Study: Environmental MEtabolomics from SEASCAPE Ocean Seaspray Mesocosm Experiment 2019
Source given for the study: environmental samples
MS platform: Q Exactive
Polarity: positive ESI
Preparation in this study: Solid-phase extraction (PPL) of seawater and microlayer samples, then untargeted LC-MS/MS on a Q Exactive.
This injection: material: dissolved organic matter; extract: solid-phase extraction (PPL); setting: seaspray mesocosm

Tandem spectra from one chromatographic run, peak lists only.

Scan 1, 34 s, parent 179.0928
strong (>30%): 80.1033 107.0851 133.1006 137.0589 137.9594 155.9325 155.9755 161.0590 161.0959

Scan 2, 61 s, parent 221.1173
strong (>30%): 161.0961 165.0545 179.1066
medium (5-30%): 57.0699 83.0491 91.0536 105.0336 109.0642 111.0438 114.8510 117.0700 119.0855 133.1011 137.0600 142.9960 147.0800 147.1165 149.0236 149.9387 151.0754 151.1110 161.0597 161.1328 163.0388 163.0753 165.0905 175.0749 175.1119 179.0695 193.0494 193.0857 193.1223 203.0340 203.0704 203.1057 216.8616

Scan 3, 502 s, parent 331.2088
strong (>30%): 331.2093
weak (<5%): 229.1823

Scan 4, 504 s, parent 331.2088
strong (>30%): 331.2097
weak (<5%): 229.1824

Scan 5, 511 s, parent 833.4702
strong (>30%): 833.4709

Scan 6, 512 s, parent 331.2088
strong (>30%): 331.2088
medium (5-30%): 330.2424
weak (<5%): 330.1999 331.2427

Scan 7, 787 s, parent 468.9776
strong (>30%): 174.0675 468.9778
medium (5-30%): 169.0132 175.0750 186.0159 326.9514
weak (<5%): 209.0444 300.9719 324.0627 327.0491 341.0656 342.0730

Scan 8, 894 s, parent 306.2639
strong (>30%): 246.1287

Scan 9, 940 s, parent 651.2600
strong (>30%): 336.1204 337.1239 338.1264

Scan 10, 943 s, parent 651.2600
strong (>30%): 336.1206 337.1239 338.1263

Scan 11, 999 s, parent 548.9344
strong (>30%): 299.9640 468.9774
medium (5-30%): 169.0133 174.0673 175.0754 186.0157 300.9721

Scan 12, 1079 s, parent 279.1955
strong (>30%): 145.1013 159.1170 163.1119 191.1068 193.1225 201.1639 205.1588 219.1745 229.1590 247.1694 279.1973
medium (5-30%): 95.0855 107.0855 119.0853 121.0647 121.1011 123.0805 133.1012 135.0806 135.1169 147.1168 149.0963 161.0962 165.1273 173.0960 173.1327 177.1275 177.1637 179.1069 187.1123 187.1483 191.1794 205.1223 211.1480 219.1380 261.1854

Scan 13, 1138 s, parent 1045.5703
strong (>30%): 995.5323 1013.5397
medium (5-30%): 57.9446 85.9089 90.0087 104.9663 112.9066 119.9795 157.1724 163.0187 171.9667 222.0361 230.1460 248.7823 263.2780 279.1198 333.1458 356.7646 380.1966 404.2191 455.1378 462.2001 525.3032 607.7942 608.3455 614.3455 671.3774 693.0295 755.3990 771.4231 789.4411 802.2687 910.8469 977.5115 1045.5648

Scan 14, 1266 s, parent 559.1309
strong (>30%): 559.1310
weak (<5%): 93.0695 114.8424 121.8577 123.1168 125.0452 138.9623 201.0920 308.1709 336.6952 336.7361 398.3396 471.8407 533.4949

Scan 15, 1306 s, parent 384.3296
strong (>30%): 384.3289
medium (5-30%): 67.0543 77.9341 95.0855 111.0445 121.8910 125.9785 157.9984 285.3172 319.2980
weak (<5%): 124.1150

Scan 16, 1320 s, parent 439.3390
strong (>30%): 439.3409
medium (5-30%): 95.0854 121.1012 137.1331 139.1122 432.0006
weak (<5%): 64.0455 64.9739 81.0699 83.0853 167.0461 196.8708 218.8447 257.2098 272.2529 299.1966 310.8129 372.7943

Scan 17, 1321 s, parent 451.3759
strong (>30%): 451.3761
medium (5-30%): 81.0696 123.1168 135.1167 169.2177 187.1105
weak (<5%): 58.0312 70.9308 109.1014 124.0943 128.0641 160.1752 193.1593 195.0538 245.7273

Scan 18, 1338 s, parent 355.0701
strong (>30%): 91.0572 268.9786 285.0092 303.0201
medium (5-30%): 114.0725 286.9898
weak (<5%): 59.0453 64.0877 68.8900 73.0462 81.9578 93.1232 115.9003 124.0981 135.8521 157.0980 220.2621 230.9629 253.9272 288.3091

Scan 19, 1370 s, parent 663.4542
strong (>30%): 439.2035 495.2663
medium (5-30%): 383.1411 551.3287
weak (<5%): 327.0805

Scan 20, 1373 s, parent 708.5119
strong (>30%): 439.2036 495.2662
medium (5-30%): 383.1414 551.3283

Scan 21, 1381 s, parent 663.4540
strong (>30%): 439.2032 495.2658
medium (5-30%): 383.1404 551.3286
weak (<5%): 327.0782

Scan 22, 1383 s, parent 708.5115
strong (>30%): 439.2031 495.2651
medium (5-30%): 383.1364 551.3281
weak (<5%): 236.1474

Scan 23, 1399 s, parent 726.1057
strong (>30%): 223.0640 225.0448 242.9974 259.0115 261.0083 277.0214 279.0188 299.0622 469.0140
medium (5-30%): 91.0572 118.8471 167.0555 186.9716 188.9691 223.0356 226.0438 227.0245 227.0420 241.0006 244.9773 260.0143 268.9801 278.0230 283.0315 285.0092 286.9890 296.0413 300.0634 301.0613 303.0186 335.0287 344.9788 359.0275 392.9980 394.9932 548.8057

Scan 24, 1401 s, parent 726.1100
strong (>30%): 223.0636 225.0437 242.9977 259.0095 261.0080 277.0208 279.0184 299.0613 469.0128
medium (5-30%): 52.9365 71.8865 91.0570 118.9863 182.8302 188.9686 223.0334 227.0209 227.0401 240.9993 260.0122 267.9967 268.9779 278.0213 281.0517 301.0609 303.0190 328.2401 344.9763 346.9753 359.0250 394.9984 487.0214 541.5720 543.0339 609.8098 674.4008
